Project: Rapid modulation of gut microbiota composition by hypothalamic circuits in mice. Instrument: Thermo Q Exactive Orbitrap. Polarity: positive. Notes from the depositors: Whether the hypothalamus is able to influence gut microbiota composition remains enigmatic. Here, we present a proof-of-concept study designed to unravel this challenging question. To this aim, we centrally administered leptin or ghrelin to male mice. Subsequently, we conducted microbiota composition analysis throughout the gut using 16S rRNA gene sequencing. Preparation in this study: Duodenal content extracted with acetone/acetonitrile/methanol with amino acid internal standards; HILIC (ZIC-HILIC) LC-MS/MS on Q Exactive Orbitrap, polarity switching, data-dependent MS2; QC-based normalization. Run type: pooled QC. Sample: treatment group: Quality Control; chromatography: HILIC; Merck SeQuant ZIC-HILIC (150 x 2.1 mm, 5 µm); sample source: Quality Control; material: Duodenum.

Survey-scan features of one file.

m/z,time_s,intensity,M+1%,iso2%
148.097,138,6.7e4,-,-
264.108,138,4.3e4,-,-
269.149,138,3.9e4,-,-
413.275,141,1.1e6,20,-
836.543,141,7.2e5,55,-
217.118,141,6.0e5,-,-
496.312,141,4.9e5,27,-
445.265,141,2.2e5,-,-
282.119,141,1.3e5,-,-
277.085,141,1.1e5,-,-
145.097,141,8.5e4,-,-
366.175,141,6.8e4,-,-
581.365,141,6.1e4,-,-
273.164,141,4.2e4,-,-
500.252,141,3.8e4,-,-
182.092,141,3.2e4,-,-
357.213,144,7.9e5,15,-
427.255,144,5.4e5,22,-
258.145,144,4.9e5,-,-
248.114,144,4.4e5,-,-
162.076,144,1.9e5,-,-
482.329,144,1.7e5,-,-
484.276,144,1.6e5,-,-
392.191,144,1.5e5,-,-
650.389,144,1.3e5,-,-
812.542,144,1.1e5,-,-
176.092,144,8.8e4,-,-
234.079,144,8.1e4,-,-
448.253,144,8.0e4,-,-
429.234,144,6.2e4,-,-
394.197,144,5.9e4,-,-
514.322,144,5.8e4,-,-
300.289,144,3.8e4,-,-
399.260,148,9.4e5,21,-
359.192,148,7.1e5,-,-
180.088,148,4.9e5,-,-
486.292,148,2.6e5,-,-
376.219,148,1.6e5,-,-
544.313,148,1.6e5,43,-
480.277,148,1.4e5,26,-
388.153,148,1.2e5,-,-
450.270,148,8.2e4,-,-
287.160,148,7.7e4,-,-
583.291,148,6.7e4,-,-
383.229,148,5.5e4,-,-
182.081,148,5.3e4,-,-
564.358,148,5.0e4,-,-
457.265,148,4.9e4,-,-
208.097,148,3.4e4,-,-
84.081,151,1.4e6,-,-
165.077,151,1.3e6,-,-
123.085,151,1.1e6,4,-
74.096,151,9.8e5,-,-
256.129,151,6.1e5,-,-
161.092,151,1.9e5,-,-
434.238,151,1.9e5,-,-
185.092,151,1.7e5,-,-
232.129,151,1.4e5,-,-
540.338,151,1.4e5,32,-
223.169,151,1.2e5,-,-
141.113,151,1.2e5,-,-
418.225,151,1.0e5,-,-
327.166,151,8.6e4,-,-
100.112,151,8.5e4,-,-
182.985,151,7.9e4,-,-
573.357,151,5.5e4,-,-
86.024,151,5.0e4,-,-
95.063,151,4.9e4,-,-
521.512,151,4.2e4,-,-
400.321,151,4.1e4,-,-
114.062,151,3.2e4,-,-
137.065,151,3.1e4,-,-
138.049,151,3.0e4,-,-
280.263,151,3.0e4,-,-
529.294,154,8.4e5,27,-
484.313,154,3.9e5,31,-
147.076,154,3.9e5,-,-
788.543,154,3.6e5,50,-
524.344,154,2.6e5,-,-
431.249,154,1.5e5,-,-
337.273,154,8.4e4,-,-
770.568,154,8.4e4,-,-
626.388,154,6.0e4,-,-
443.250,154,4.5e4,-,-
403.218,157,1.5e6,19,-
371.228,157,6.0e5,18,-
512.308,157,4.4e5,-,-
105.042,157,3.6e5,-,-
276.101,157,3.6e5,-,-
321.111,157,3.3e5,-,-
790.557,157,2.4e5,42,24
769.480,157,2.1e5,-,-
420.245,157,2.0e5,-,-
226.144,157,2.0e5,-,-
442.265,157,2.0e5,-,-
173.085,157,1.9e5,-,-
146.027,157,1.8e5,-,-
303.155,157,1.4e5,-,-
114.055,157,1.4e5,-,-
202.107,157,1.3e5,-,-
375.169,157,1.3e5,-,-
207.057,157,1.2e5,-,-
318.166,157,1.2e5,-,-
742.538,157,1.1e5,-,-
534.309,157,1.1e5,-,-
344.181,157,1.0e5,-,-
284.160,157,8.9e4,-,-
397.243,157,6.9e4,-,-
315.137,157,5.7e4,-,-
744.553,157,5.5e4,-,-
269.107,157,3.4e4,-,-
189.087,161,5.9e5,-,-
513.298,161,2.3e5,27,-
411.260,161,1.7e5,-,-
118.068,161,1.4e5,-,-
340.259,161,1.4e5,-,-
139.050,161,1.4e5,-,-
666.384,161,1.2e5,-,-
263.085,161,1.0e5,-,-
282.083,161,9.6e4,-,-
205.064,161,8.6e4,-,-
494.310,161,8.6e4,-,-
389.185,161,8.0e4,-,-
628.405,161,7.8e4,-,-
142.086,161,7.3e4,-,-
360.176,161,6.3e4,-,-
85.061,161,4.2e4,-,-
73.084,161,3.8e4,-,-
199.180,161,3.7e4,-,-
152.054,164,2.1e5,-,-
132.048,164,1.2e5,-,-
430.294,164,1.1e5,-,-
416.213,167,1.2e6,19,-
130.050,167,8.6e5,-,-
294.206,167,4.9e5,-,-
510.328,167,4.7e5,34,-
433.240,167,4.5e5,-,-
498.325,167,3.7e5,30,-
300.191,167,2.8e5,-,-
335.212,167,2.7e5,-,-
245.095,167,2.4e5,-,-
718.537,167,2.3e5,44,-
316.186,167,2.3e5,-,-
438.269,167,1.5e5,-,-
746.569,167,1.3e5,44,-
346.197,167,1.2e5,-,-
171.076,167,9.4e4,-,-
181.097,167,7.6e4,-,-
171.113,167,6.5e4,-,-
273.144,167,5.7e4,-,-
494.257,167,5.1e4,-,-
380.192,167,4.9e4,-,-
116.107,167,4.4e4,-,-
222.135,167,3.8e4,-,-
167.118,167,3.7e4,-,-
130.159,171,1.3e6,-,-
184.060,171,7.9e5,8,-
162.064,171,4.5e5,-,-
229.118,171,4.2e5,-,-
201.123,171,3.4e5,-,-
408.292,171,3.4e5,-,-
428.250,171,2.5e5,25,-
228.086,171,2.4e5,-,-
162.003,171,2.2e5,-,-
189.123,171,2.0e5,-,-
627.368,171,1.8e5,44,-
175.107,171,1.1e5,-,-
199.108,171,1.1e5,-,-
212.092,171,1.0e5,-,-
388.207,171,9.3e4,-,-
308.221,171,8.4e4,-,-
228.123,171,7.7e4,-,-
462.233,171,7.3e4,-,-
403.200,171,6.7e4,-,-
92.037,171,5.5e4,-,-
86.071,171,3.7e4,-,-
125.107,171,3.6e4,-,-
166.097,171,3.4e4,-,-
482.293,174,1.0e6,31,-
290.116,174,9.8e5,-,-
325.212,174,9.7e5,20,-
145.032,174,7.7e5,-,-
661.355,174,4.1e5,-,-
326.134,174,3.5e5,-,-
675.334,174,3.4e5,44,-
327.100,174,2.7e5,23,-
116.053,174,2.7e5,-,-
163.056,174,2.6e5,-,-
114.037,174,2.5e5,-,-
165.062,174,2.5e5,-,-
203.103,174,2.0e5,-,-
122.027,174,1.9e5,-,-
347.138,174,1.7e5,-,-
431.232,174,1.4e5,-,-
122.060,174,1.1e5,-,-
203.085,174,5.7e4,-,-
80.037,174,3.9e4,-,-
194.092,174,2.6e4,-,-
371.192,177,1.8e5,-,-
382.440,177,1.6e5,-,-
